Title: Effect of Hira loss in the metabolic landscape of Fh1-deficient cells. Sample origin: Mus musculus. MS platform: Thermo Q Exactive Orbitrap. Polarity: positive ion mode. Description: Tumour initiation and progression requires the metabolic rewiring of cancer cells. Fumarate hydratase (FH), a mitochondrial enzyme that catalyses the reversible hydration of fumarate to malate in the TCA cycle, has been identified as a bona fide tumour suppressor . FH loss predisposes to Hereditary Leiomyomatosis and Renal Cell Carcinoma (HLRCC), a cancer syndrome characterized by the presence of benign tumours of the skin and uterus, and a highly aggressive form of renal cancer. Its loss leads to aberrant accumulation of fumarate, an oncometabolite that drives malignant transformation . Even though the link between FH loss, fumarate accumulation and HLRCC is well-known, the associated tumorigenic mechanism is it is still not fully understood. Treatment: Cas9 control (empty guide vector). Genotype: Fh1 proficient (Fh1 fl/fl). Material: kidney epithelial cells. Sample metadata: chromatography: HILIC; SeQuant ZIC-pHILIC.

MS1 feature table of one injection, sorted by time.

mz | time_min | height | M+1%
98.983 | 14.43 | 6.2e5 | -
332.999 | 14.43 | 6.0e5 | -
823.425 | 14.43 | 2.8e5 | 102
708.366 | 14.43 | 2.6e5 | -
98.983 | 14.47 | 4.1e5 | -
251.175 | 14.47 | 2.5e5 | -
88.076 | 14.49 | 1.7e6 | -
136.112 | 14.49 | 1.5e6 | -
831.111 | 14.49 | 3.8e5 | -
234.133 | 14.49 | 2.2e5 | -
619.946 | 14.53 | 3.1e5 | -
620.071 | 14.55 | 3.6e5 | -
370.233 | 14.55 | 2.5e5 | -
79.021 | 14.57 | 2.6e6 | -
212.087 | 14.59 | 2.2e6 | -
823.928 | 14.59 | 2.4e5 | -
315.158 | 14.61 | 2.7e6 | -
270.148 | 14.61 | 2.6e6 | 11
246.181 | 14.61 | 1.2e6 | -
137.071 | 14.61 | 1.1e6 | -
395.160 | 14.61 | 6.0e5 | -
142.948 | 14.61 | 3.2e5 | -
559.157 | 14.61 | 3.2e5 | -
578.273 | 14.61 | 2.7e5 | -
486.280 | 14.61 | 2.2e5 | -
313.175 | 14.63 | 5.4e5 | -
823.759 | 14.63 | 2.9e5 | -
358.049 | 14.63 | 2.4e5 | -
714.640 | 14.65 | 3.7e5 | -
340.189 | 14.65 | 3.2e5 | -
169.094 | 14.67 | 4.3e5 | -
285.147 | 14.67 | 2.8e5 | -
212.067 | 14.67 | 2.3e5 | -
88.076 | 14.68 | 2.2e6 | -
84.081 | 14.68 | 1.3e6 | -
129.102 | 14.68 | 8.4e5 | -
212.075 | 14.68 | 4.8e5 | -
316.161 | 14.68 | 3.4e5 | -
139.018 | 14.68 | 3.1e5 | -
212.176 | 14.68 | 2.7e5 | -
405.172 | 14.68 | 2.6e5 | -
148.110 | 14.68 | 2.5e5 | -
275.258 | 14.68 | 2.4e5 | -
779.425 | 14.70 | 3.5e5 | -
706.798 | 14.70 | 2.9e5 | -
714.807 | 14.70 | 2.7e5 | -
446.168 | 14.70 | 2.7e5 | -
399.144 | 14.72 | 6.1e5 | 27
706.510 | 14.72 | 5.1e5 | -
406.189 | 14.72 | 3.9e5 | -
830.943 | 14.72 | 3.2e5 | -
714.389 | 14.72 | 2.5e5 | -
257.152 | 14.74 | 6.6e5 | -
831.026 | 14.74 | 3.8e5 | -
706.653 | 14.74 | 3.2e5 | -
173.092 | 14.74 | 2.6e5 | -
382.200 | 14.76 | 8.9e5 | 17
710.076 | 14.76 | 3.8e5 | -
377.941 | 14.78 | 4.0e5 | -
212.073 | 14.78 | 3.1e5 | -
360.914 | 14.78 | 2.5e5 | -
212.121 | 14.78 | 2.2e5 | -
128.070 | 14.80 | 6.2e5 | -
519.178 | 14.80 | 4.3e5 | -
243.137 | 14.80 | 3.9e5 | -
620.071 | 14.80 | 2.4e5 | -
102.091 | 14.84 | 4.4e5 | -
202.180 | 14.84 | 2.2e5 | -
212.061 | 14.86 | 3.0e5 | -
224.185 | 14.86 | 2.4e5 | -
212.128 | 14.88 | 2.4e5 | -
88.076 | 14.92 | 2.0e6 | -
714.723 | 14.92 | 2.7e5 | -
823.592 | 14.94 | 4.8e5 | -
618.448 | 14.94 | 4.0e5 | -
617.696 | 14.96 | 2.5e5 | -
300.201 | 14.96 | 2.4e5 | -
175.125 | 15.00 | 9.2e5 | -
175.108 | 15.00 | 6.1e5 | -
597.294 | 15.00 | 3.9e5 | -
368.195 | 15.00 | 2.9e5 | -
714.808 | 15.00 | 2.7e5 | -
158.092 | 15.02 | 1.0e6 | -
98.984 | 15.02 | 5.7e5 | -
295.077 | 15.02 | 2.6e5 | -
125.071 | 15.03 | 1.8e6 | -
90.091 | 15.03 | 1.8e6 | -
213.094 | 15.03 | 1.5e6 | -
116.071 | 15.03 | 1.1e6 | -
279.159 | 15.03 | 8.5e5 | -
705.937 | 15.03 | 6.4e5 | -
129.066 | 15.03 | 5.2e5 | -
70.065 | 15.03 | 4.2e5 | -
249.123 | 15.03 | 3.2e5 | -
235.154 | 15.03 | 3.0e5 | -
618.573 | 15.03 | 2.3e5 | -
130.097 | 15.05 | 1.0e6 | -
710.362 | 15.05 | 2.6e5 | -
275.258 | 15.05 | 2.6e5 | -
197.101 | 15.07 | 3.3e5 | -
79.021 | 15.09 | 2.5e6 | -
252.163 | 15.09 | 1.2e6 | 24
709.646 | 15.11 | 3.1e5 | -
706.651 | 15.11 | 3.0e5 | -
621.444 | 15.11 | 2.8e5 | -
400.222 | 15.13 | 2.5e5 | -
212.121 | 15.17 | 2.6e5 | -
189.134 | 15.19 | 2.1e6 | 10
831.193 | 15.19 | 3.4e5 | -
830.942 | 15.19 | 2.7e5 | -
127.098 | 15.21 | 5.1e5 | -
275.258 | 15.21 | 2.6e5 | -
154.086 | 15.21 | 2.3e5 | -
831.027 | 15.25 | 3.5e5 | -
705.794 | 15.25 | 2.3e5 | -
158.096 | 15.25 | 2.3e5 | -
827.919 | 15.27 | 2.2e5 | -
710.076 | 15.29 | 4.9e5 | -
519.178 | 15.29 | 3.1e5 | -
617.696 | 15.31 | 3.0e5 | -
172.097 | 15.35 | 3.1e5 | -
428.275 | 15.37 | 3.4e5 | -
309.094 | 15.37 | 2.6e5 | -
344.034 | 15.40 | 8.4e5 | -
710.505 | 15.40 | 2.6e5 | -
486.280 | 15.40 | 2.6e5 | -
199.108 | 15.40 | 2.2e5 | -
710.220 | 15.42 | 4.1e5 | -
709.788 | 15.44 | 8.2e5 | -
332.005 | 15.44 | 5.9e5 | -
212.117 | 15.44 | 2.5e5 | -
618.448 | 15.46 | 4.4e5 | -
706.367 | 15.46 | 2.7e5 | -
617.697 | 15.48 | 3.2e5 | -
277.199 | 15.48 | 2.4e5 | -
143.081 | 15.50 | 2.6e6 | -
102.128 | 15.50 | 2.0e6 | 4
136.112 | 15.50 | 2.0e6 | 11
74.097 | 15.50 | 2.0e6 | -
120.065 | 15.50 | 1.7e6 | -
146.980 | 15.50 | 1.6e6 | -
74.060 | 15.50 | 1.3e6 | -
113.071 | 15.50 | 1.2e6 | -
212.081 | 15.50 | 1.1e6 | -
86.060 | 15.50 | 1.0e6 | -
126.055 | 15.50 | 1.0e6 | -
149.023 | 15.50 | 8.9e5 | -
212.112 | 15.50 | 8.0e5 | -
88.112 | 15.50 | 7.9e5 | -
92.071 | 15.50 | 7.8e5 | -
100.112 | 15.50 | 6.2e5 | -
89.071 | 15.50 | 5.6e5 | -
146.081 | 15.50 | 5.3e5 | -
100.076 | 15.50 | 4.9e5 | -
300.645 | 15.50 | 4.7e5 | -
149.071 | 15.50 | 4.6e5 | -
148.060 | 15.50 | 4.1e5 | -
109.076 | 15.50 | 4.1e5 | -
99.055 | 15.50 | 3.8e5 | -
151.096 | 15.50 | 3.8e5 | -
91.054 | 15.50 | 3.8e5 | -
117.066 | 15.50 | 3.7e5 | -
86.071 | 15.50 | 3.5e5 | -
97.040 | 15.50 | 3.4e5 | -
102.055 | 15.50 | 3.4e5 | -
127.086 | 15.50 | 3.4e5 | -
823.593 | 15.50 | 3.4e5 | -
223.096 | 15.50 | 3.4e5 | -
84.044 | 15.50 | 3.3e5 | -
86.096 | 15.50 | 3.3e5 | -
180.159 | 15.50 | 3.0e5 | -
100.039 | 15.50 | 3.0e5 | -
180.086 | 15.50 | 2.9e5 | -
97.076 | 15.50 | 2.9e5 | -
105.066 | 15.50 | 2.7e5 | -
106.086 | 15.50 | 2.3e5 | -
152.128 | 15.50 | 2.3e5 | -
87.055 | 15.50 | 2.3e5 | -
132.065 | 15.50 | 2.3e5 | -
234.133 | 15.50 | 2.2e5 | -
225.134 | 15.50 | 2.2e5 | -
222.170 | 15.50 | 2.2e5 | -
229.154 | 15.50 | 2.2e5 | -
251.000 | 15.52 | 1.6e6 | -
174.992 | 15.52 | 3.8e5 | -
212.117 | 15.52 | 2.5e5 | -
706.510 | 15.54 | 3.3e5 | -
79.021 | 15.58 | 2.2e6 | -
709.933 | 15.60 | 5.4e5 | -
358.049 | 15.60 | 3.2e5 | -
212.075 | 15.60 | 3.0e5 | -
714.558 | 15.60 | 2.2e5 | -
252.997 | 15.62 | 1.1e6 | -
162.076 | 15.62 | 1.0e6 | -
158.081 | 15.62 | 5.1e5 | -
123.040 | 15.62 | 4.3e5 | -
164.067 | 15.62 | 3.7e5 | -
161.092 | 15.62 | 3.7e5 | -
168.113 | 15.62 | 3.2e5 | -
122.081 | 15.62 | 3.2e5 | -
212.129 | 15.62 | 2.9e5 | -
169.097 | 15.62 | 2.9e5 | -
212.062 | 15.62 | 2.7e5 | -
188.092 | 15.62 | 2.3e5 | -
218.102 | 15.64 | 2.9e5 | -
710.362 | 15.64 | 2.6e5 | -
827.919 | 15.68 | 2.2e5 | 141
828.421 | 15.70 | 3.4e5 | -
297.159 | 15.70 | 2.8e5 | -
79.021 | 15.72 | 2.7e6 | -
185.092 | 15.77 | 4.2e5 | -
187.097 | 15.77 | 2.3e5 | -
84.064 | 15.79 | 2.2e5 | -
219.174 | 15.81 | 5.6e5 | -
709.646 | 15.83 | 3.2e5 | -
171.149 | 15.85 | 9.1e5 | -
709.790 | 15.85 | 4.2e5 | -
241.154 | 15.87 | 1.1e6 | -
212.114 | 15.87 | 3.3e5 | -
617.821 | 15.93 | 3.6e5 | -
142.050 | 15.93 | 2.4e5 | -
305.251 | 15.95 | 9.3e5 | -
621.443 | 15.95 | 2.5e5 | -
212.075 | 15.97 | 3.8e5 | -
621.317 | 15.97 | 3.4e5 | -
195.122 | 15.99 | 3.1e5 | -
348.028 | 15.99 | 3.0e5 | -
212.120 | 15.99 | 2.5e5 | -
98.983 | 16.01 | 6.9e5 | -
828.086 | 16.01 | 3.3e5 | 95
90.091 | 16.03 | 1.5e6 | -
257.932 | 16.05 | 9.5e5 | -
257.152 | 16.05 | 6.5e5 | -
709.933 | 16.05 | 4.7e5 | -
330.008 | 16.07 | 1.7e6 | -
374.062 | 16.11 | 4.5e5 | -
360.047 | 16.13 | 3.0e5 | -
253.179 | 16.15 | 2.7e5 | -
388.253 | 16.15 | 2.7e5 | -
388.196 | 16.15 | 2.2e5 | -
213.094 | 16.17 | 1.4e6 | -
346.031 | 16.19 | 8.3e5 | -
111.055 | 16.19 | 6.1e5 | -
618.197 | 16.19 | 4.5e5 | -
706.367 | 16.19 | 3.0e5 | -
289.139 | 16.19 | 2.3e5 | -
328.011 | 16.21 | 1.6e6 | -
337.898 | 16.21 | 1.3e6 | -
354.925 | 16.21 | 4.1e5 | -
621.567 | 16.21 | 2.6e5 | -
370.233 | 16.23 | 3.2e5 | -
710.505 | 16.23 | 2.2e5 | -
212.074 | 16.24 | 3.6e5 | -
323.174 | 16.28 | 4.5e5 | -
271.143 | 16.28 | 3.3e5 | -
709.645 | 16.30 | 2.9e5 | -
358.200 | 16.30 | 2.6e5 | -
88.076 | 16.34 | 2.2e6 | -
353.206 | 16.34 | 3.9e5 | -
262.907 | 16.34 | 3.0e5 | -
86.096 | 16.34 | 2.5e5 | -
97.040 | 16.34 | 2.2e5 | -
143.040 | 16.36 | 4.0e5 | -
124.087 | 16.40 | 2.3e6 | -
212.081 | 16.40 | 7.5e5 | -
372.065 | 16.40 | 4.6e5 | -
212.076 | 16.40 | 4.3e5 | -
193.095 | 16.40 | 3.4e5 | -
212.118 | 16.40 | 3.3e5 | -
421.173 | 16.42 | 3.8e5 | -
190.050 | 16.42 | 2.4e5 | -
406.690 | 16.42 | 2.3e5 | -
98.983 | 16.44 | 4.1e5 | -
446.167 | 16.46 | 7.1e5 | -
461.138 | 16.46 | 5.1e5 | -
139.018 | 16.46 | 2.7e5 | -
550.708 | 16.46 | 2.6e5 | -
287.221 | 16.48 | 1.9e6 | -
128.082 | 16.48 | 3.6e5 | -
447.159 | 16.48 | 3.2e5 | -
139.050 | 16.48 | 3.2e5 | -
828.253 | 16.48 | 2.2e5 | -
90.091 | 16.50 | 2.2e6 | -
143.081 | 16.50 | 1.9e6 | -
111.117 | 16.50 | 1.2e6 | -
218.186 | 16.50 | 4.7e5 | -
126.103 | 16.50 | 3.8e5 | -
91.054 | 16.50 | 3.5e5 | -
183.078 | 16.50 | 3.2e5 | -
82.053 | 16.50 | 2.6e5 | -
142.097 | 16.50 | 2.6e5 | -
80.049 | 16.50 | 2.3e5 | -
656.251 | 16.52 | 8.9e5 | 27
339.620 | 16.52 | 8.4e5 | -
406.189 | 16.52 | 7.6e5 | -
216.066 | 16.52 | 4.4e5 | -
212.115 | 16.52 | 2.7e5 | -
445.666 | 16.52 | 2.4e5 | -
275.103 | 16.56 | 8.7e5 | -
467.146 | 16.56 | 3.0e5 | -
146.165 | 16.56 | 2.5e5 | -
221.138 | 16.56 | 2.3e5 | -
263.146 | 16.56 | 2.2e5 | -
405.199 | 16.58 | 1.5e6 | 26
142.948 | 16.64 | 9.1e5 | -
362.023 | 16.64 | 2.7e5 | -
183.975 | 16.64 | 2.3e5 | -
79.021 | 16.66 | 2.3e6 | -
105.042 | 16.66 | 2.2e6 | -
164.930 | 16.66 | 1.2e6 | -
296.051 | 16.66 | 9.9e5 | -
215.125 | 16.66 | 8.9e5 | -
229.141 | 16.66 | 7.9e5 | -
257.136 | 16.66 | 3.3e5 | -
136.087 | 16.66 | 3.2e5 | -
204.922 | 16.66 | 3.1e5 | -
310.207 | 16.66 | 2.7e5 | -
173.078 | 16.66 | 2.6e5 | -
582.272 | 16.66 | 2.3e5 | -
166.975 | 16.68 | 1.7e6 | -
256.059 | 16.68 | 1.6e6 | -
226.904 | 16.68 | 6.5e5 | -
186.912 | 16.68 | 5.9e5 | -
273.167 | 16.68 | 5.2e5 | -
243.120 | 16.68 | 3.1e5 | -
352.984 | 16.68 | 2.7e5 | -
208.001 | 16.69 | 4.8e5 | -
332.868 | 16.69 | 2.3e5 | -
252.025 | 16.71 | 1.4e6 | -
169.949 | 16.71 | 1.1e6 | -
266.897 | 16.71 | 4.5e5 | -
213.109 | 16.71 | 3.0e5 | -
866.760 | 16.71 | 2.9e5 | -
253.059 | 16.73 | 1.3e6 | -
157.083 | 16.73 | 1.2e6 | -
465.886 | 16.73 | 8.7e5 | -
663.847 | 16.73 | 8.6e5 | -
348.989 | 16.73 | 7.5e5 | -
789.819 | 16.73 | 7.1e5 | -
590.855 | 16.73 | 6.5e5 | -
234.928 | 16.73 | 5.9e5 | -
168.952 | 16.73 | 5.4e5 | -
739.813 | 16.73 | 5.0e5 | -
621.856 | 16.73 | 4.6e5 | -
248.931 | 16.73 | 3.9e5 | -
696.850 | 16.73 | 3.8e5 | -
359.922 | 16.73 | 3.8e5 | -
171.099 | 16.73 | 3.1e5 | -
747.829 | 16.75 | 9.8e5 | -
634.820 | 16.75 | 5.8e5 | -
801.312 | 16.75 | 5.4e5 | 140
709.783 | 16.75 | 5.3e5 | -
539.846 | 16.75 | 3.7e5 | -
728.321 | 16.75 | 3.4e5 | -
686.330 | 16.75 | 3.2e5 | -
302.905 | 16.75 | 3.2e5 | -
793.765 | 16.75 | 3.1e5 | -
528.855 | 16.75 | 2.8e5 | -
354.895 | 16.77 | 2.4e6 | -
758.820 | 16.77 | 2.0e6 | -
720.774 | 16.77 | 1.9e6 | -
811.802 | 16.77 | 1.8e6 | 18
727.820 | 16.77 | 1.7e6 | -
804.757 | 16.77 | 1.6e6 | -
128.947 | 16.77 | 1.5e6 | -
685.828 | 16.77 | 1.5e6 | -
707.810 | 16.77 | 1.2e6 | -
864.784 | 16.77 | 1.1e6 | -
665.819 | 16.77 | 1.1e6 | -
698.765 | 16.77 | 1.1e6 | -
780.802 | 16.77 | 1.1e6 | -
833.784 | 16.77 | 1.0e6 | -
895.784 | 16.77 | 1.0e6 | -
791.793 | 16.77 | 9.3e5 | -
601.846 | 16.77 | 9.2e5 | -
147.998 | 16.77 | 8.5e5 | -
623.828 | 16.77 | 7.3e5 | -
813.774 | 16.77 | 6.9e5 | -
843.304 | 16.77 | 6.5e5 | -
729.792 | 16.77 | 5.7e5 | -
802.783 | 16.77 | 5.5e5 | -
667.793 | 16.77 | 5.4e5 | -
687.801 | 16.77 | 5.2e5 | -
656.801 | 16.77 | 5.1e5 | -
317.916 | 16.77 | 5.0e5 | -
854.294 | 16.77 | 4.9e5 | 56
645.811 | 16.77 | 4.7e5 | -
625.802 | 16.77 | 4.3e5 | -
771.783 | 16.77 | 4.0e5 | -
717.331 | 16.77 | 3.8e5 | -
497.855 | 16.77 | 3.7e5 | -
865.286 | 16.77 | 3.7e5 | -
824.765 | 16.77 | 3.6e5 | -
751.774 | 16.77 | 3.5e5 | -
87.977 | 16.77 | 3.3e5 | -
655.330 | 16.77 | 3.0e5 | -
697.322 | 16.77 | 2.8e5 | -
79.646 | 16.77 | 2.7e5 | -
842.802 | 16.79 | 2.1e6 | -
760.793 | 16.79 | 1.9e6 | 8
